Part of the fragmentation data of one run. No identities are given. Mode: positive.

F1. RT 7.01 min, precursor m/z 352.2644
<mz>110.975 124.997 172.079 181.101 185.087 186.930 194.116 194.951 198.090 214.139 215.095 222.902 228.148 231.915 242.164 245.221 258.901 260.970 268.874 270.322 278.926 290.871 306.903 309.877 313.912 320.890 336.885 352.268</mz>
<intensity>16 16 73 13 13 13 13 13 25 14 14 14 13 15 15 13 14 15 13 15 13 14 15 18 13 15 16 100</intensity>

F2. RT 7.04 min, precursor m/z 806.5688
<mz>126.098 184.075 184.227 185.076 266.959 286.947 289.271 434.221 508.289 552.837 553.773 600.846 625.530 639.706 651.046 657.700 667.773 670.743 672.750 677.746 682.682 686.196 692.707 695.738 704.971 745.480 804.621 806.573</mz>
<intensity>23 100 11 18 5 21 17 13 7 10 12 4 6 19 8 9 13 14 9 7 14 21 4 12 6 11 7 20</intensity>

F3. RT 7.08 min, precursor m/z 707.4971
<mz>173.092 184.073 185.081 193.088 196.075 266.172 288.919 293.102 350.220 363.304 367.241 412.831 440.845 443.267 451.810 474.803 506.849 527.935 548.783 562.693 573.747 579.961 582.600 597.757 604.755 643.239 664.075 707.504</mz>
<intensity>17 43 22 16 15 15 11 25 11 11 18 11 11 14 12 13 12 15 11 12 12 14 13 11 14 13 16 100</intensity>

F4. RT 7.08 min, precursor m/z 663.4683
<mz>133.085 147.120 308.013 393.215 476.366 478.801 479.677 482.790 482.834 486.795 498.790 513.234 517.012 528.337 528.767 529.775 533.211 548.759 549.772 555.733 556.808 564.772 595.768 613.059 616.775 626.750 650.031 663.468</mz>
<intensity>12 14 10 14 13 12 15 14 8 12 15 13 9 16 22 22 15 11 13 21 9 16 15 13 15 15 16 100</intensity>

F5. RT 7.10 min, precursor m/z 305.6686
<mz>98.978 120.030 129.030 130.028 151.011 157.017 159.003 167.002 185.012 197.045 203.100 209.084 212.235 216.923 219.018 221.110 227.099 235.101 236.122 245.040 247.166 253.113 264.940 266.933 267.121 271.122 289.124 301.126</mz>
<intensity>35 27 30 34 28 27 28 40 100 37 30 47 27 28 36 43 28 37 33 30 27 56 34 32 31 28 28 30</intensity>

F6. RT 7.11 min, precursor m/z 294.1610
<mz>104.101 118.000 157.084 158.933 170.965 171.067 180.109 180.954 184.070 185.016 191.923 196.954 203.028 207.097 212.918 214.915 232.932 235.099 236.933 250.932 253.115 253.191 253.933 261.920 268.917 269.929 278.903 284.179</mz>
<intensity>39 44 41 41 41 38 41 42 34 36 38 50 38 47 44 40 49 37 38 35 36 44 35 100 50 38 38 50</intensity>

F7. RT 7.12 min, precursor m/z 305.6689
<mz>98.977 124.991 126.054 134.947 137.138 143.005 158.998 161.007 167.002 167.076 175.059 185.046 185.084 203.121 209.084 212.244 221.105 224.975 226.914 235.098 241.000 243.048 245.074 253.110 254.114 257.072 271.124 289.136</mz>
<intensity>36 70 43 40 42 38 47 38 36 36 41 100 98 37 44 42 59 43 45 92 40 51 81 100 57 53 95 93</intensity>

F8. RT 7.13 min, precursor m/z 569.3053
<mz>133.087 177.114 209.078 219.012 226.947 235.108 245.034 249.028 273.189 289.129 289.156 290.142 323.136 347.131 370.850 371.234 396.842 399.201 404.431 412.322 442.488 450.964 457.811 465.822 476.818 492.344 494.988 547.282</mz>
<intensity>100 51 47 48 37 47 40 49 39 46 59 42 44 44 50 41 47 57 41 43 53 39 41 37 45 56 38 42</intensity>

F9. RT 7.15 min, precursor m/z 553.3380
<mz>123.040 133.083 140.963 187.057 211.133 212.146 222.151 237.142 289.996 307.992 309.195 337.210 350.857 357.194 358.181 358.214 359.223 383.211 385.178 407.278 408.276 409.292 424.485 450.819 450.847 481.824 508.302 553.336</mz>
<intensity>17 28 14 19 53 21 14 14 16 16 16 14 25 51 27 19 16 24 14 62 26 16 13 14 15 15 16 100</intensity>

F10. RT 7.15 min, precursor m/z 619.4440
<mz>126.945 133.090 226.959 247.946 285.170 287.207 331.146 340.901 370.778 371.111 392.848 410.150 415.971 424.838 425.133 439.204 464.813 470.809 486.822 488.879 508.459 526.801 540.002 554.345 554.888 570.781 582.941 619.447</mz>
<intensity>23 30 21 15 19 19 25 24 27 25 18 19 19 20 20 22 19 27 25 18 23 20 23 22 26 17 26 100</intensity>

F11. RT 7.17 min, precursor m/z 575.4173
<mz>247.247 302.872 329.160 362.865 378.815 378.857 379.183 380.195 390.855 398.811 405.182 405.829 414.846 433.198 434.860 441.003 450.787 458.271 458.830 460.850 472.819 474.786 477.209 490.812 491.792 512.758 558.744 575.416</mz>
<intensity>11 12 15 14 12 12 11 9 13 13 13 10 14 17 13 16 10 9 13 10 14 13 13 14 11 14 13 100</intensity>

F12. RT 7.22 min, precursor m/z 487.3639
<mz>112.991 197.116 221.100 268.874 283.917 294.897 320.662 330.885 331.823 337.389 341.059 356.873 365.150 367.199 370.241 370.883 378.919 392.336 401.177 411.292 412.859 419.159 419.196 420.183 427.183 437.188 441.162 487.364</mz>
<intensity>5 6 6 6 4 5 5 5 6 5 6 13 5 4 4 6 5 5 6 5 5 4 6 4 5 5 4 100</intensity>

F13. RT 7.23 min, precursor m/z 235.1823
<mz>121.033 134.940 152.954 155.917 158.933 165.066 168.926 173.937 174.930 193.946 200.887 200.945 203.116 212.914 219.920 220.889</mz>
<intensity>48 50 43 48 68 58 29 57 69 15 41 100 17 50 52 41</intensity>

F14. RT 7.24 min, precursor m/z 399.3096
<mz>163.019 207.054 209.088 215.893 216.112 230.907 235.093 248.909 257.133 278.860 282.946 292.098 296.204 307.091 312.194 312.873 314.911 318.875 326.873 339.216 340.361 348.022 374.889 381.317 385.096 392.903 394.894 399.313</mz>
<intensity>21 18 28 31 26 14 21 17 17 18 20 17 18 20 20 24 14 28 22 18 19 19 20 19 17 18 17 100</intensity>

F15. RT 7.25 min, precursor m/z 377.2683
<mz>127.149 135.007 198.976 202.892 218.992 252.950 254.910 256.881 261.871 262.890 276.893 277.897 279.888 288.868 288.906 292.904 294.907 298.005 310.918 311.196 312.918 314.904 328.933 330.932 331.925 340.874 340.941 353.947</mz>
<intensity>32 27 35 35 35 36 45 36 32 33 89 31 38 45 41 29 63 31 29 34 100 27 76 36 29 31 29 35</intensity>

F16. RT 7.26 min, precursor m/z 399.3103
<mz>107.052 202.909 218.115 230.928 236.952 256.891 270.914 276.062 276.859 281.889 282.919 284.898 292.904 294.863 311.196 312.310 314.886 320.876 329.905 335.207 337.207 339.220 341.371 353.935 356.881 372.900 397.045 399.311</mz>
<intensity>12 9 10 8 13 10 8 10 11 13 7 11 14 8 12 8 13 23 14 12 14 10 8 10 9 10 15 100</intensity>

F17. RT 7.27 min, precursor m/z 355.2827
<mz>125.001 173.098 212.922 215.863 222.904 223.920 230.929 240.948 248.940 249.072 250.941 252.900 253.248 256.884 257.082 258.885 262.897 266.929 266.962 270.914 271.895 272.893 285.176 297.929 309.097 312.919 321.222 355.279</mz>
<intensity>58 43 100 39 43 41 54 38 44 38 41 45 38 40 58 46 40 38 47 80 46 50 52 62 53 47 45 41</intensity>

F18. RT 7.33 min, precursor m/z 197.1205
<mz>109.101 112.991 115.965 116.979 120.095 128.026 131.007 134.944 135.940 136.977 138.954 140.958 144.954 150.957 152.956 155.954 156.962 157.971 158.966 160.112 170.968 174.974 175.059 176.982 185.011 185.054 186.225 193.000</mz>
<intensity>19 16 12 23 14 16 17 22 18 13 33 32 21 15 20 19 100 15 35 20 26 52 19 56 18 16 12 25</intensity>

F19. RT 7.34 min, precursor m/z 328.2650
<mz>111.080 130.069 139.006 157.017 159.070 160.074 161.073 172.077 173.087 184.081 185.081 186.101 198.923 202.164 212.108 216.926 224.926 226.902 229.931 237.878 241.899 242.920 245.916 262.929 295.163 302.938 326.250 328.266</mz>
<intensity>5 5 5 5 6 9 3 12 4 4 4 5 4 4 5 5 6 4 5 3 4 5 4 13 5 3 15 100</intensity>

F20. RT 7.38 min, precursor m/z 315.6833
<mz>151.951 157.017 170.934 183.008 186.913 194.943 195.107 198.959 203.019 214.919 222.178 227.067 227.097 229.088 232.925 235.157 242.903 245.105 251.920 255.131 256.734 268.300 273.146 276.952 282.849 285.906 286.064 311.161</mz>
<intensity>68 53 64 53 66 79 68 53 67 100 73 61 53 53 89 71 70 54 76 79 56 67 65 60 67 57 67 55</intensity>

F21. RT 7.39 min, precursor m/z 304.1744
<mz>109.098 111.043 112.994 120.027 129.029 139.114 140.987 163.148 167.039 169.900 171.145 173.929 181.055 188.918 203.093 213.054 227.101 237.111 244.925 245.108 255.129 263.127 264.901 265.919 272.946 273.139 287.112 299.116</mz>
<intensity>30 34 37 38 41 31 30 29 35 41 31 36 100 30 71 30 35 32 31 60 55 30 32 30 30 59 30 35</intensity>

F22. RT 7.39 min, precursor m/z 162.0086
<mz>106.962 117.993 118.064 119.962 124.977 132.081 133.980 134.099 134.947 135.105 140.961 141.943 142.979 146.081 146.104 148.114 154.061</mz>
<intensity>40 34 37 41 44 53 100 68 51 69 40 48 51 40 39 42 56</intensity>

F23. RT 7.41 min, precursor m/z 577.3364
<mz>95.083 149.017 250.151 261.149 275.120 283.259 283.281 288.936 293.136 302.876 319.192 367.142 368.235 378.323 379.175 381.185 392.850 402.880 419.824 432.840 442.886 470.844 471.198 488.232 491.293 539.789 548.293 572.441</mz>
<intensity>34 43 36 39 34 38 42 37 41 33 37 33 48 35 100 50 48 51 35 50 39 35 34 33 36 46 38 36</intensity>

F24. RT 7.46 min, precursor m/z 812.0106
<mz>105.113 184.076 208.000 339.289 446.323 476.388 504.209 504.813 560.821 612.818 627.537 630.782 643.673 656.241 678.497 679.150 684.258 717.017 739.731 749.719 751.698 754.675 793.723 808.566 809.539 809.687 809.857 812.016</mz>
<intensity>27 100 21 24 32 19 35 24 40 20 34 26 33 21 34 36 28 30 30 28 26 25 26 32 26 27 26 37</intensity>

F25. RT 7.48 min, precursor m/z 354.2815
<mz>113.090 118.996 159.069 160.069 160.097 172.079 173.084 184.067 184.984 186.092 186.932 207.090 222.950 230.163 230.925 265.848 267.171 271.173 278.900 285.175 290.186 303.184 304.211 310.926 314.216 318.865 330.925 354.280</mz>
<intensity>6 6 12 6 7 11 21 6 7 10 6 5 7 7 5 6 6 6 6 18 6 13 5 6 6 7 6 100</intensity>

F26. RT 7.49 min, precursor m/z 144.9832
<mz>88.968 103.951 104.018 106.007 121.967 122.018 123.963 124.014 124.115 128.987 131.965 133.959 142.993</mz>
<intensity>17 41 67 35 45 50 46 39 41 48 100 36 55</intensity>

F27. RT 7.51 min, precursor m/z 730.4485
<mz>129.097 133.087 135.009 139.016 140.144 184.070 200.033 315.114 339.297 385.217 392.886 394.863 437.342 529.829 532.283 569.369 578.409 583.376 584.475 588.774 593.715 603.365 613.769 627.692 660.219 668.169 671.383 730.441</mz>
<intensity>55 55 64 62 56 60 58 92 58 53 58 67 54 45 55 55 54 81 58 46 49 52 65 59 55 45 54 100</intensity>

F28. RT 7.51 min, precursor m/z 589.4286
<mz>133.085 140.970 153.898 159.114 192.077 207.977 269.031 309.016 389.263 402.105 408.850 427.323 439.112 454.818 455.031 459.137 462.833 485.330 499.185 499.848 508.778 532.811 535.134 548.862 575.665 581.798 587.442 589.434</mz>
<intensity>9 12 7 10 9 9 11 6 9 11 7 9 7 7 8 10 8 7 7 7 8 7 10 7 7 7 11 100</intensity>

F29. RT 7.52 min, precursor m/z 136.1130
<mz>93.070 106.068 106.962 107.073 116.933 119.059 120.082 121.088 122.093 134.102 136.111</mz>
<intensity>33 55 47 52 49 14 100 99 39 29 64</intensity>

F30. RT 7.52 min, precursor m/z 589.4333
<mz>217.120 241.922 242.917 301.056 335.061 340.232 344.881 345.162 348.252 379.175 390.855 430.761 430.815 430.844 433.131 454.199 456.837 465.216 486.848 487.081 493.183 494.262 507.809 508.773 519.395 548.829 586.386 589.435</mz>
<intensity>8 5 7 5 7 7 7 8 6 6 6 10 6 6 6 8 6 7 7 8 6 9 5 5 5 6 6 100</intensity>

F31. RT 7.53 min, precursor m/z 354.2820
<mz>172.077 184.075 195.908 198.911 211.103 212.917 217.959 222.905 224.910 232.852 242.926 247.824 248.940 262.884 267.955 268.952 276.892 277.887 284.887 285.950 288.933 293.177 294.897 299.164 302.889 304.190 304.923 354.283</mz>
<intensity>74 29 29 25 28 15 31 36 18 28 63 15 32 41 30 27 50 28 34 36 21 24 67 14 30 34 54 100</intensity>

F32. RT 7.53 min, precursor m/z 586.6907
<mz>133.087 155.056 158.968 199.102 248.043 257.165 298.909 307.988 309.279 360.892 371.218 372.220 396.870 397.667 400.327 402.852 402.903 437.200 470.874 477.813 483.893 488.769 499.203 520.857 523.800 538.772 543.188 585.009</mz>
<intensity>81 73 45 52 49 55 59 50 51 58 41 52 55 55 51 60 65 46 48 85 56 100 74 54 55 55 41 94</intensity>

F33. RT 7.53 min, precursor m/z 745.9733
<mz>184.067 216.935 353.161 413.267 510.836 545.143 589.784 605.555 620.205 630.352 632.268 634.496 636.774 648.778 649.726 650.751 664.742 668.174 684.821 685.805 695.686 698.150 703.023 704.929 705.547 708.707 718.729 745.979</mz>
<intensity>22 24 22 100 29 21 30 26 43 31 37 46 59 33 24 35 29 41 22 40 20 14 21 33 23 24 24 33</intensity>

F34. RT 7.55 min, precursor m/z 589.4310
<mz>158.968 197.083 233.068 252.122 257.120 257.159 261.112 310.179 321.168 323.119 370.843 374.828 406.832 424.842 425.142 436.801 438.833 456.684 473.754 478.327 487.792 495.134 498.163 506.366 515.082 587.360 587.548 589.437</mz>
<intensity>13 9 11 12 14 15 15 12 11 16 10 9 12 14 11 13 25 15 14 9 9 14 11 13 10 12 15 100</intensity>

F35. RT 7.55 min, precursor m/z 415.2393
<mz>137.018 137.063 166.948 195.015 226.042 255.018 261.141 273.857 295.193 296.198 312.880 312.911 313.209 315.250 317.207 318.854 320.847 320.894 329.229 331.215 332.216 335.223 336.868 337.232 343.891 349.226 352.874 413.337</mz>
<intensity>30 26 29 28 27 27 24 30 100 39 23 30 85 23 28 27 27 21 23 47 26 21 26 33 28 25 30 21</intensity>

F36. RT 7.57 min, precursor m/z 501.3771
<mz>140.961 158.961 161.015 239.030 255.123 256.126 315.024 318.854 318.996 322.867 336.871 344.881 366.007 369.231 370.004 381.982 389.239 397.826 411.861 419.824 424.178 432.866 436.846 437.017 444.857 445.260 482.265 501.380</mz>
<intensity>5 5 5 4 3 5 4 4 4 6 5 3 5 6 5 4 6 2 7 4 7 4 9 2 5 3 4 100</intensity>

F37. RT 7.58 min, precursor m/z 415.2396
<mz>104.108 125.008 131.002 135.078 136.928 152.084 162.024 220.937 233.037 252.909 258.888 260.848 279.192 285.896 295.193 313.204 319.071 322.221 329.876 331.215 337.203 341.253 346.253 352.219 352.870 356.918 371.867 413.292</mz>
<intensity>29 21 26 21 26 24 25 18 23 23 21 18 24 21 55 100 20 23 21 18 24 18 27 24 20 26 21 34</intensity>

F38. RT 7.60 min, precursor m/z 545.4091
<mz>173.085 230.937 277.157 289.156 291.193 298.091 298.916 306.861 317.296 318.051 324.906 358.951 377.909 384.823 426.838 428.843 434.831 438.883 443.179 445.243 448.794 455.825 466.909 475.246 498.794 499.181 502.597 545.401</mz>
<intensity>31 31 19 36 25 32 24 24 27 30 22 20 20 19 28 34 34 38 27 20 24 30 28 19 26 32 19 100</intensity>

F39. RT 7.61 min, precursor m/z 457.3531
<mz>207.054 229.074 233.065 236.238 253.153 261.131 266.159 269.106 277.128 281.891 293.218 295.197 303.146 313.207 329.186 331.222 339.242 345.224 349.220 352.910 355.416 359.830 360.877 376.888 397.255 400.849 451.192 457.355</mz>
<intensity>6 5 6 6 7 6 8 6 8 6 9 6 6 11 6 6 6 7 7 7 7 7 6 6 7 6 7 100</intensity>

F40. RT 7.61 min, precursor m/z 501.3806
<mz>119.085 158.976 184.075 205.996 270.099 310.116 318.041 324.842 326.868 329.196 368.875 372.769 377.217 383.333 386.836 390.867 396.133 396.819 396.878 398.839 410.299 415.184 422.920 427.788 428.880 432.221 440.857 501.380</mz>
<intensity>21 12 11 10 12 10 12 13 10 9 10 14 15 14 12 13 13 11 10 11 10 10 10 11 11 12 11 100</intensity>

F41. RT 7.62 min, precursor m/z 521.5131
<mz>192.077 194.121 195.137 278.255 351.308 353.263 379.346 390.871 392.861 393.310 393.756 404.931 412.823 419.832 422.822 422.871 428.114 428.843 442.491 451.882 456.854 463.150 471.781 472.248 475.215 497.186 498.495 507.509</mz>
<intensity>41 45 44 62 55 47 50 66 60 34 36 40 55 37 37 54 43 41 61 43 39 59 69 47 36 41 100 45</intensity>

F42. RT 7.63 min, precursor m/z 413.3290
<mz>140.961 149.019 163.014 163.143 192.939 220.024 240.121 250.862 292.906 295.196 296.197 302.883 313.208 313.303 314.214 316.864 318.203 331.218 337.196 339.913 345.228 349.231 352.868 361.217 364.227 368.902 410.961 413.328</mz>
<intensity>18 15 16 13 19 14 17 16 16 48 14 14 99 15 21 15 14 46 15 15 14 16 14 15 16 14 15 100</intensity>

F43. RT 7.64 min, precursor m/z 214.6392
<mz>91.059 98.978 100.994 109.961 112.991 116.932 125.984 128.987 131.003 131.084 132.007 134.995 149.014 151.106 152.949 167.105 170.965 174.057 174.975 182.938 187.946 188.927 196.915 199.960 200.946</mz>
<intensity>20 31 28 7 21 32 30 32 100 8 38 11 32 28 26 25 34 24 31 24 39 19 22 32 23</intensity>

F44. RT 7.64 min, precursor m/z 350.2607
<mz>109.103 112.028 131.002 149.013 191.031 193.116 194.127 203.131 212.139 223.050 224.061 231.145 232.145 239.240 240.147 241.913 272.069 292.091 295.200 299.912 306.053 306.154 313.209 313.272 314.212 331.219 332.222 350.258</mz>
<intensity>21 100 82 16 21 13 22 19 13 99 16 47 13 26 24 14 12 13 21 14 15 12 72 25 21 63 25 17</intensity>

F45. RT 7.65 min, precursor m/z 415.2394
<mz>95.085 112.992 125.023 139.042 155.033 177.058 180.954 195.015 214.121 217.112 218.094 231.106 237.224 263.077 269.161 285.886 295.196 296.202 313.208 314.210 317.218 331.217 332.220 335.215 349.229 369.241 387.228 413.328</mz>
<intensity>5 8 6 5 8 5 5 5 6 8 5 6 7 5 6 5 86 21 100 15 7 76 15 5 8 5 5 34</intensity>

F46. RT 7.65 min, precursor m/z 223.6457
<mz>95.086 98.976 100.989 112.991 115.022 120.958 123.115 126.972 131.002 140.960 141.931 142.076 142.981 143.951 143.999 149.013 152.949 158.972 159.969 167.025 172.028 174.988 176.982 199.929 200.002 200.997 207.077 222.107</mz>
<intensity>6 15 7 18 5 6 4 4 100 6 5 7 5 4 6 50 5 5 6 8 5 4 9 7 5 6 4 5</intensity>

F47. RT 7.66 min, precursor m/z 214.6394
<mz>98.978 100.993 110.107 112.919 112.992 125.987 128.986 131.004 135.055 149.014 149.961 155.093 156.957 158.096 158.928 173.931 184.102 213.118</mz>
<intensity>45 47 25 42 50 41 45 100 37 14 48 55 38 12 34 38 46 43</intensity>

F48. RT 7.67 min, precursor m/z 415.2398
<mz>109.107 112.990 151.135 155.033 164.024 177.005 184.075 237.016 239.126 257.152 295.196 296.200 310.210 311.203 313.207 313.338 314.210 319.188 331.167 331.219 332.220 333.231 335.213 336.878 339.224 341.228 349.225 413.324</mz>
<intensity>7 10 7 7 7 7 6 7 6 6 58 20 6 6 100 7 14 7 7 74 17 7 6 7 10 6 12 23</intensity>

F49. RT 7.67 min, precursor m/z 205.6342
<mz>96.091 97.998 98.976 100.974 100.999 104.983 112.991 119.001 123.007 128.987 131.001 132.003 132.995 134.993 143.024 145.100 148.112 149.014 157.017 161.958 167.024 172.026 176.090 184.957</mz>
<intensity>12 14 31 8 13 12 16 13 13 15 100 10 15 14 16 7 8 33 16 14 16 8 13 9</intensity>

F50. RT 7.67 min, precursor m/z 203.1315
<mz>98.978 101.976 112.991 131.003 134.072 135.120 141.962 142.083 149.012 158.968 159.976 167.025 176.981 178.989 189.154 200.946</mz>
<intensity>28 10 29 100 23 22 33 22 72 15 30 41 20 29 24 34</intensity>

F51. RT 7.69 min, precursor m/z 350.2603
<mz>112.030 123.116 131.003 139.145 149.019 199.150 222.965 223.051 237.117 239.236 240.153 251.913 252.912 263.074 275.943 276.095 278.176 281.896 282.912 284.874 286.179 286.876 291.904 295.191 313.203 313.267 331.221 332.237</mz>
<intensity>50 38 68 45 46 35 34 45 35 89 61 50 39 39 47 35 38 38 42 50 39 35 42 61 100 71 47 47</intensity>

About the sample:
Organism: Homo sapiens
Mass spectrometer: maXis
Preparation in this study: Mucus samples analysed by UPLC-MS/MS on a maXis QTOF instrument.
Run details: material: sinus mucus
Project: CF sinusitis samples
MassIVE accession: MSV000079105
